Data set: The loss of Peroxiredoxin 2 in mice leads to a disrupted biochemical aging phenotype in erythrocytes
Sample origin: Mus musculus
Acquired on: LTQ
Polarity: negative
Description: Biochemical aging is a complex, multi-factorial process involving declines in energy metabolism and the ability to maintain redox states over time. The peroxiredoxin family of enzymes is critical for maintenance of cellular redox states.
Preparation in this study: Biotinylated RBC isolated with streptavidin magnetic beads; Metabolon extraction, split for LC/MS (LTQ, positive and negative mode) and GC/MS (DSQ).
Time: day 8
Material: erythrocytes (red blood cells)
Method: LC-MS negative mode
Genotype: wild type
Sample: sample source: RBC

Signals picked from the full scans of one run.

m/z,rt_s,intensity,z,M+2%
408.2,382,2.1e3,-,-
455.7,382,2.0e3,-,-
465.7,382,1.9e3,-,-
486.5,382,1.7e3,-,-
381.4,383,4.4e3,-,-
332.1,383,4.3e3,-,-
274.2,383,4.3e3,-,-
342.8,383,2.8e3,-,-
608.3,383,2.3e3,-,-
546.7,383,2.0e3,-,-
411.4,383,1.9e3,-,-
362.2,383,1.8e3,-,-
493.7,383,1.8e3,-,-
525.5,383,1.7e3,-,-
532.5,383,1.5e3,-,-
597.9,383,1.5e3,-,-
654.4,383,1.4e3,-,-
314.3,383,4.4e3,-,-
357.1,383,4.0e3,-,-
502.5,383,2.8e3,-,-
346.6,383,2.4e3,-,-
470.6,383,2.1e3,-,-
374.0,383,2.0e3,-,-
425.3,383,1.9e3,-,-
394.7,383,1.8e3,-,-
369.0,383,1.7e3,-,-
602.1,383,1.5e3,-,-
228.3,384,1.5e4,-,-
380.2,384,3.2e3,-,-
345.9,384,2.5e3,-,-
480.9,384,2.3e3,-,-
371.2,384,2.3e3,-,-
238.2,384,2.2e3,-,-
492.7,384,2.1e3,-,-
435.6,384,1.9e3,-,-
427.0,384,1.8e3,-,-
572.9,384,1.7e3,-,-
383.1,384,1.7e3,-,-
834.0,384,1.5e3,-,-
526.6,384,1.5e3,-,-
636.2,384,1.4e3,-,-
260.0,384,5.2e3,-,-
339.4,384,3.8e3,-,-
368.4,384,2.7e3,-,-
463.7,384,2.5e3,-,-
462.7,384,2.3e3,-,-
321.7,384,2.3e3,-,-
438.8,384,2.1e3,-,-
401.6,384,2.1e3,-,-
275.9,384,1.9e3,-,-
424.4,384,1.8e3,-,-
375.5,384,1.8e3,-,-
615.7,384,1.7e3,-,-
557.4,384,1.7e3,-,-
478.2,384,1.6e3,-,-
397.6,384,1.5e3,-,-
530.8,384,1.5e3,-,-
896.9,384,1.5e3,-,-
612.7,384,1.4e3,-,-
500.3,384,1.4e3,-,-
490.5,384,1.3e3,-,-
595.2,384,1.3e3,-,-
445.6,385,3.1e3,-,-
324.3,385,2.6e3,-,-
428.0,385,2.3e3,-,-
500.9,385,2.2e3,-,-
403.4,385,2.1e3,-,-
521.6,385,2.1e3,-,-
393.5,385,1.9e3,-,-
543.3,385,1.8e3,-,-
395.4,385,1.8e3,-,-
434.9,385,1.6e3,-,-
512.4,385,1.6e3,-,-
632.5,385,1.4e3,-,-
597.1,385,1.3e3,-,-
266.4,385,2.7e3,-,-
262.2,385,1.9e3,-,-
358.8,385,1.6e3,-,-
586.5,385,1.6e3,-,-
407.6,385,1.6e3,-,-
450.0,385,1.5e3,-,-
375.1,385,2.5e3,-,-
524.4,385,1.9e3,-,-
501.3,385,1.8e3,-,-
472.9,385,1.4e3,-,-
424.8,385,1.4e3,-,-
272.4,386,4.1e3,-,-
489.4,386,2.1e3,-,-
388.7,386,1.9e3,-,-
610.3,386,1.7e3,1,-
506.2,386,1.5e3,-,-
623.9,386,1.4e3,-,-
304.4,386,2.9e3,-,-
414.6,386,2.2e3,-,-
294.3,386,2.0e3,-,-
396.9,386,1.7e3,-,-
332.6,386,1.7e3,-,-
516.7,386,1.6e3,-,-
406.4,386,1.6e3,-,-
628.1,386,1.6e3,-,-
540.6,386,1.5e3,-,-
363.2,387,7.2e3,-,-
329.7,387,2.5e3,-,-
461.8,387,2.4e3,-,-
415.9,387,1.9e3,-,-
347.0,387,1.7e3,-,-
385.8,387,1.6e3,-,-
429.3,387,1.5e3,-,-
461.1,387,1.5e3,-,-
469.9,387,1.4e3,-,-
335.5,387,1.9e3,-,-
582.6,387,1.7e3,-,-
593.4,387,1.5e3,-,-
585.0,387,1.5e3,-,-
560.5,387,1.4e3,-,-
476.5,387,1.3e3,-,-
268.6,388,2.7e3,-,-
395.9,388,2.4e3,-,-
460.1,388,2.1e3,-,-
518.5,388,1.9e3,1,-
344.8,388,1.7e3,1,-
479.9,388,1.5e3,-,-
626.7,388,1.5e3,-,-
464.4,388,2.0e3,-,-
544.2,388,1.6e3,-,-
474.0,388,1.5e3,-,-
357.7,388,1.4e3,-,-
310.4,388,1.4e3,-,-
488.8,388,1.4e3,-,-
425.9,388,1.3e3,-,-
416.9,389,2.2e3,-,-
522.4,389,1.7e3,-,-
432.8,389,1.6e3,-,-
287.4,389,3.3e3,-,-
417.6,389,1.7e3,-,-
459.3,389,1.4e3,-,-
576.5,389,2.0e3,-,-
450.6,389,1.9e3,-,-
251.6,389,1.4e3,-,-
302.2,390,2.6e3,-,-
481.5,390,1.7e3,-,-
543.5,390,1.4e3,-,-
454.7,390,1.4e3,-,-
395.3,390,1.4e3,-,-
422.4,390,1.3e3,-,-
325.3,391,2.6e3,-,-
379.0,391,2.2e3,-,-
398.8,391,1.8e3,-,-
780.5,391,1.5e3,-,-
532.8,391,1.4e3,-,-
258.3,391,3.1e3,-,-
500.4,391,1.4e3,-,-
396.6,391,1.4e3,-,-
251.1,392,3.8e3,-,-
340.8,392,1.9e3,-,-
298.3,392,1.8e3,-,-
350.1,392,1.5e3,-,-
432.7,392,1.3e3,-,-
366.4,392,1.7e3,-,-
330.1,393,2.8e3,-,-
371.8,393,2.1e3,-,-
315.2,393,2.0e3,-,-
499.1,393,1.6e3,-,-
581.5,393,1.4e3,-,-
367.2,393,1.6e3,-,-
582.8,393,1.4e3,-,-
388.2,393,1.4e3,-,-
334.8,394,1.8e3,-,-
331.1,394,1.6e3,-,-
400.4,395,1.9e3,-,-
537.7,395,1.3e3,-,-
371.3,395,1.3e3,-,-
613.4,396,1.6e3,-,-
501.9,397,1.4e3,-,-
350.4,397,2.3e3,-,-
324.7,397,1.8e3,-,-
302.7,397,1.4e3,-,-
351.2,397,3.5e3,1,-
287.3,397,2.6e3,-,-
266.6,397,2.0e3,-,-
338.0,397,1.6e3,-,-
379.9,397,1.5e3,-,-
262.2,397,1.3e3,-,-
246.0,398,3.7e3,-,-
327.6,398,2.6e3,-,-
330.7,398,2.4e3,-,-
333.0,398,2.0e3,-,-
248.2,398,1.6e3,-,-
330.6,399,2.4e3,-,-
329.8,399,1.6e3,-,-
329.1,400,3.9e3,-,-
379.0,401,1.4e3,-,-
238.2,401,1.4e3,-,-
326.8,402,2.3e3,-,-
274.2,402,1.9e3,-,-
328.8,402,3.6e3,-,-
312.9,402,1.5e3,-,-
311.3,403,2.1e3,-,-
363.1,404,2.6e3,-,-
237.2,404,1.6e3,-,-
